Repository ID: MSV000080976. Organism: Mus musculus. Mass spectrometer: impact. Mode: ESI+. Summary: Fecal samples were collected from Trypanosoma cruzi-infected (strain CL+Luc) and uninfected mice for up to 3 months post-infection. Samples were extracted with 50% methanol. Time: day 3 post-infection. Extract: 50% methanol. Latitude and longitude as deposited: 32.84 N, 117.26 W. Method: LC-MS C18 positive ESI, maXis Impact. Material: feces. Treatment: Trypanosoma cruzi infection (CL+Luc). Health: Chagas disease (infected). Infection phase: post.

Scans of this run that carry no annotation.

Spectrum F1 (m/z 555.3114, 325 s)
strong (>30%): 555.3116
medium (5-30%): 85.0356 119.0913 122.0333 130.0921 144.1075 164.0428 183.0704 189.1688 203.1843 274.1151 333.2094 334.2139
weak (<5%): 133.1073

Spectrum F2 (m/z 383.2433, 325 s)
strong (>30%): 346.2777 350.3084 383.2428
medium (5-30%): 72.0877 135.1224 151.0803 163.0804 165.0972 247.2107 275.2050 347.2829 348.2915 363.3035 367.3365

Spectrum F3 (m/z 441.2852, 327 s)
strong (>30%): 335.1922 353.2014 441.2834
medium (5-30%): 119.0920 138.0980 145.1074 161.1382 187.1519 251.1802 301.1591 317.1841 318.1808 336.1927 354.2062

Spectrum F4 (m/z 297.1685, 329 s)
strong (>30%): 123.0499 154.0818 174.0960 203.1157
medium (5-30%): 124.0529 137.0651 145.0758 151.0323 173.0902 191.0632 209.0744 232.1382 249.1072 261.1585

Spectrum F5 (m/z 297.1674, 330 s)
strong (>30%): 123.0502 154.0810 174.0964 203.1155
medium (5-30%): 124.0510 133.0581 134.0659 145.0747 153.0740 160.0628 163.0803 177.0973 232.1385 249.1040

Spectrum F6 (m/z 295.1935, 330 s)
strong (>30%): 123.0509 154.0813 174.0949 203.1171
medium (5-30%): 107.0918 109.1081 134.0656 147.1222 153.0740 163.0809 191.0642 224.1282 232.1366 249.1040

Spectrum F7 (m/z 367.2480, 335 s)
strong (>30%): 367.2488
medium (5-30%): 72.0886 81.0772 95.0933 334.3116 365.2682
weak (<5%): 107.0944 119.0900 143.0930 159.1206 213.0890 310.1837 335.3149 351.3379

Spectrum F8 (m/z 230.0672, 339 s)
strong (>30%): 158.0660 202.0356 230.0679
medium (5-30%): 115.0604 130.0361 156.0840 169.0567 170.0638 174.0438 197.0870 202.0747 203.0413
weak (<5%): 103.0608 185.0552

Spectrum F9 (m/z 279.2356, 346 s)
strong (>30%): 81.0778 91.0608 93.0773 95.0916 105.0757 107.0922 121.1077 135.1219 147.1219 225.1382
medium (5-30%): 109.1067 119.0910 197.1059 204.1121

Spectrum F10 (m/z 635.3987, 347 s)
strong (>30%): 635.3988
medium (5-30%): 563.3777 564.3808
weak (<5%): 536.2370 537.2426 565.3866

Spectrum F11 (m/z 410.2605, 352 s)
strong (>30%): 145.1067 309.2606 355.2663 392.2498 401.2551
medium (5-30%): 147.1221 199.1532 215.1845 310.2647 337.2565 356.2703 373.2777 392.7527 401.7557

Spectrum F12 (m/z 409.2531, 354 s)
strong (>30%): 145.1067 147.1225 199.1517 309.2599 325.2552 326.2583 353.2509 355.2675 371.2614
medium (5-30%): 159.1216 213.1673 307.2439 335.2416 400.2474

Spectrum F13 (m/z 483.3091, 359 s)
strong (>30%): 483.3092
medium (5-30%): 333.2430 335.1963 435.2539 481.2969
weak (<5%): 209.1195 317.1815 334.2455 336.1979 353.2056 447.2414 460.2118 461.2080 478.2163

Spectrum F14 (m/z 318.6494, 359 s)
strong (>30%): 264.0206 282.0323
medium (5-30%): 145.1067 159.1233 202.0235 210.0472 220.0341 222.0106 236.0277 238.0428 240.0204 246.0103 254.0373 256.0537

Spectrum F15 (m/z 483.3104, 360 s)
strong (>30%): 483.3097
medium (5-30%): 317.1817 333.2460 335.1921 353.2038 435.2491 460.2109 481.2912
weak (<5%): 149.1019 189.1338 209.1181 336.1948 354.2090 478.2191

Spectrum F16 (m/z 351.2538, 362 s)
strong (>30%): 248.0273 266.0375
medium (5-30%): 107.0909 145.1063 151.0785 186.0288 204.0359 220.0330 222.0475 230.0182 238.0412 240.0573 284.0477 351.2532

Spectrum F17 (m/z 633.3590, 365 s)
strong (>30%): 633.3584
medium (5-30%): 85.0357 130.0914 144.1078 411.2542 536.2386 563.3791
weak (<5%): 119.0920 122.0340 130.0583 131.0889 374.2278 472.3455 564.3855

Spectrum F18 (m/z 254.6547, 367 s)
strong (>30%): 93.0759 95.0921 105.0764 107.0913 109.1068 121.1075 130.0530 143.0600 150.0680 170.0836 177.0908 217.0800 224.1284 225.1372

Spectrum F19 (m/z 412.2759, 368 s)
strong (>30%): 357.2820 358.2852
medium (5-30%): 95.0920 121.1069 133.1068 135.1221 147.1221 149.1381 161.1371 215.1841 247.1736 261.1901 275.2029 355.2672

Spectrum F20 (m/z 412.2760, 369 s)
strong (>30%): 357.2815
medium (5-30%): 107.0915 135.1223 147.1222 149.1384 161.1379 163.1531 175.1521 215.1828 247.1738 261.1901 275.2056 355.2662 358.2846

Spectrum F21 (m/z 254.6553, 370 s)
strong (>30%): 93.0773 105.0764 107.0921 119.0921 133.1065 147.1227 161.1384 189.0483 199.0677 207.0587 217.0788 224.1293 225.1372 231.0942

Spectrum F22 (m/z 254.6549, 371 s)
strong (>30%): 95.0919 105.0763 107.0916 133.1067 145.1060 147.1216 161.1394 170.0836 199.0692 203.0641 207.0594 217.0787 224.1307 231.0951

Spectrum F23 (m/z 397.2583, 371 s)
strong (>30%): 397.2576
medium (5-30%): 85.0357 107.0908 109.1079 135.1224 145.1061 161.1379 215.1868 357.2838
weak (<5%): 99.0500 105.0762 149.1382 157.1085 163.1540

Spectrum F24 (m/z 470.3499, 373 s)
strong (>30%): 85.0357 447.2431 470.3491
medium (5-30%): 109.1063 121.1084 133.1067 135.1222 161.1384 277.2199 429.2362 431.2498 445.2238 449.2588 465.2542

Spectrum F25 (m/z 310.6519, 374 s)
strong (>30%): 220.0332 238.0425 248.0271 266.0375
medium (5-30%): 145.1062 159.1233 184.0134 186.0279 202.0218 204.0357 222.0468 230.0160 240.0588 284.0473

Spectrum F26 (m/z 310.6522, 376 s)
strong (>30%): 238.0427 248.0272 266.0372
medium (5-30%): 123.0502 147.1222 186.0273 202.0222 204.0382 220.0326 222.0484 230.0181 240.0589 267.0417 284.0466

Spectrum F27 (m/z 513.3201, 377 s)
strong (>30%): 511.3057 513.3198
medium (5-30%): 447.2425 449.2599
weak (<5%): 243.1033 355.2667 371.1854 429.2328 431.2476 465.2523 467.2699 494.2943 495.3094 510.2967

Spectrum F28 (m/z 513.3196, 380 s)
strong (>30%): 511.3058 513.3205
medium (5-30%): 413.2362 493.2962
weak (<5%): 124.0452 131.0767 184.0768 414.2352 447.2422 449.2540 467.2690 494.2958 495.3121 510.3311

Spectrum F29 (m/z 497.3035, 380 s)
strong (>30%): 495.3099 497.3071
medium (5-30%): 333.2440 461.2921 461.7973
weak (<5%): 104.1132 131.0753 165.0953 184.0764 327.1913 367.2208 411.2477 449.2543 477.2989

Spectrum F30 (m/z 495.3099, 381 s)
strong (>30%): 495.3097
medium (5-30%): 165.0962 184.0778 327.1967 367.2187 411.2548 461.2952 461.7973
weak (<5%): 109.1063 275.2046 333.2465 355.1938 493.2579 493.3098
